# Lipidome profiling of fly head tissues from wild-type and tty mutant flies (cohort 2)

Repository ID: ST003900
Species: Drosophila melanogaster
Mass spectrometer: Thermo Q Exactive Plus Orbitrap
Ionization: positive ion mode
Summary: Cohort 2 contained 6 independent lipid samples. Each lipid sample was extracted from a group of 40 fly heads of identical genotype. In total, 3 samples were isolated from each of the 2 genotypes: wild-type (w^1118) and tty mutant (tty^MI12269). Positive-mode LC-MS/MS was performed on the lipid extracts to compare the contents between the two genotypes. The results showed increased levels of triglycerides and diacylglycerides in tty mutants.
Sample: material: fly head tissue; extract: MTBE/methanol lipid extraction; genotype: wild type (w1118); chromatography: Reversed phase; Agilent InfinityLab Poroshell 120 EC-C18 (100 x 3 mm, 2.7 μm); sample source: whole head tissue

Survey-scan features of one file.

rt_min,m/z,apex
6.32,338.967,1.3e6
6.56,463.363,6.8e7
6.56,477.379,6.1e7
6.56,398.240,1.9e7
6.56,768.537,1.2e7
6.56,773.492,7.9e6
6.56,449.348,2.7e6
6.56,421.316,2.3e6
6.56,751.510,2.2e6
6.56,414.214,1.4e6
6.57,393.285,1.4e8
6.57,376.258,3.3e7
6.59,770.543,1.4e6
6.79,451.164,1.9e6
7.37,337.104,3.1e6
7.40,458.181,1.7e6
7.42,463.136,1.4e6
7.44,304.300,1.2e6
7.56,590.206,1.4e6
7.68,409.174,3.9e6
7.68,387.193,3.2e6
7.69,474.297,2.2e6
7.69,488.313,1.3e6
7.79,719.465,1.2e6
7.82,697.452,1.2e6
7.83,675.439,1.2e6
7.86,653.426,1.2e6
7.96,316.321,1.2e6
7.97,313.321,4.8e6
8.01,430.888,1.2e6
8.08,452.870,2.0e6
8.10,595.287,2.4e6
8.10,444.274,1.6e6
8.13,365.135,1.1e7
8.13,577.276,2.2e6
8.13,332.331,1.2e6
8.16,343.153,6.5e6
8.16,360.180,3.9e6
8.17,430.258,4.8e6
8.21,520.266,1.7e7
8.21,372.310,5.9e6
8.21,542.248,3.0e6
8.21,571.287,2.5e6
8.21,553.276,2.5e6
8.28,496.266,1.9e6
8.33,422.326,1.4e6
8.34,786.520,1.1e6
8.35,620.436,1.4e6
8.35,483.271,1.2e6
8.38,511.224,2.2e6
8.38,576.410,1.9e6
8.38,313.234,1.5e6
8.38,549.179,1.2e6
8.39,533.206,2.6e6
8.45,398.326,1.1e7
8.45,361.221,5.7e7
8.45,383.203,5.5e7
8.45,378.248,3.4e7
8.45,448.326,2.2e7
8.45,462.342,8.4e6
8.45,597.302,8.2e6
8.45,579.292,7.1e6
8.45,619.284,3.2e6
8.45,399.250,3.0e6
8.45,406.279,2.3e6
8.45,465.206,1.9e6
8.45,434.311,1.6e6
8.45,532.384,1.6e6
8.45,614.329,1.5e6
8.45,337.273,1.5e6
8.45,405.185,1.2e6
8.49,743.417,1.1e7
8.49,399.177,3.5e6
8.53,522.282,2.8e7
8.53,544.264,4.5e6
8.53,301.140,2.7e6
8.53,488.357,1.2e6
8.59,468.308,1.8e7
8.59,509.287,2.5e6
8.59,730.530,1.3e6
8.62,490.290,6.7e6
8.66,426.261,1.0e7
8.67,448.243,1.2e6
8.70,518.323,1.9e7
8.70,555.292,2.6e6
8.70,573.303,2.4e6
8.70,686.503,1.8e6
8.71,540.305,9.0e6
8.73,313.177,1.5e6
8.75,424.341,1.6e7
8.75,642.477,2.5e6
8.79,476.276,9.2e7
8.79,951.546,1.2e6
8.80,517.309,1.8e7
8.80,498.258,1.0e7
8.80,498.281,1.9e6
8.80,438.342,1.2e6
8.83,494.323,1.2e8
8.83,516.305,6.4e7
8.83,599.318,3.8e6
8.83,532.279,3.6e6
8.83,598.451,2.8e6
8.83,518.312,2.7e6
8.83,485.287,1.4e6
8.88,581.307,3.9e6
8.90,452.276,1.2e8
8.90,474.258,1.3e7
8.90,927.546,1.8e6
8.90,621.300,1.4e6
8.90,600.322,1.2e6
8.90,967.574,1.2e6
8.91,903.545,2.2e6
8.92,399.271,1.3e6
8.92,385.287,1.1e6
8.96,524.297,1.9e7
8.96,403.232,2.7e6
8.96,546.279,2.7e6
8.96,554.425,2.2e6
8.96,425.214,1.8e6
8.96,355.245,1.4e6
9.01,400.341,2.1e7
9.01,482.323,6.6e6
9.02,504.305,4.1e6
9.02,323.219,5.4e6
9.04,510.399,1.9e6
9.04,929.561,1.9e6
9.04,574.401,1.1e6
9.07,305.251,1.9e6
9.08,504.323,4.6e6
9.08,337.273,2.0e6
9.08,440.276,1.7e6
9.11,304.248,1.0e7
9.11,558.294,6.4e6
9.11,309.203,6.4e6
9.11,301.237,2.8e6
9.12,1061.652,4.3e6
9.13,520.339,2.1e8
9.13,542.321,1.0e8
9.13,544.327,5.1e6
9.13,624.323,2.1e6
9.16,543.324,3.0e7
9.16,505.326,1.5e6
9.17,466.373,1.4e6
9.21,997.624,2.4e6
9.21,1020.609,3.4e6
9.21,311.219,1.6e6
9.21,978.562,1.6e6
9.21,509.342,1.3e6
9.21,460.281,1.2e6
9.24,478.292,3.9e8
9.24,500.274,3.9e7
9.24,426.357,2.5e7
9.24,955.576,1.9e7
9.24,1019.605,5.5e6
9.24,508.339,4.2e6
9.27,977.559,2.7e6
9.27,516.248,1.7e6
9.29,522.256,2.2e6
9.31,466.292,4.5e6
9.32,530.321,2.3e6
9.38,995.606,2.3e6
9.40,1013.652,2.2e6
9.40,534.295,4.4e6
9.42,1014.656,1.2e6
9.43,496.339,1.5e8
9.43,518.321,7.4e7
9.43,600.324,1.5e6
9.47,583.323,1.3e6
9.47,601.335,1.2e6
9.47,387.303,1.1e6
9.50,931.577,1.7e6
9.53,971.605,2.0e6
9.53,454.292,1.5e8
9.53,476.274,1.8e7
9.53,907.577,3.9e6
9.53,526.313,3.9e6
9.53,535.298,1.2e6
9.57,339.289,1.4e6
9.59,551.380,3.5e6
9.60,529.398,6.1e6
9.60,997.621,1.7e6
9.60,436.281,1.4e6
9.60,1039.668,1.2e6
9.63,626.339,1.3e6
9.64,1065.684,1.3e6
9.64,561.314,1.2e6
9.65,522.355,1.2e8
9.66,303.252,8.1e6
9.66,320.279,3.1e6
9.67,341.208,1.4e6
9.68,325.234,1.6e7
9.68,413.319,1.5e6
9.69,511.358,1.1e6
9.70,544.336,7.1e7
9.70,560.310,4.2e6
9.70,532.336,2.4e6
9.72,510.355,3.6e6
9.72,933.592,3.0e6
9.75,1023.637,3.4e6
9.75,370.295,1.7e6
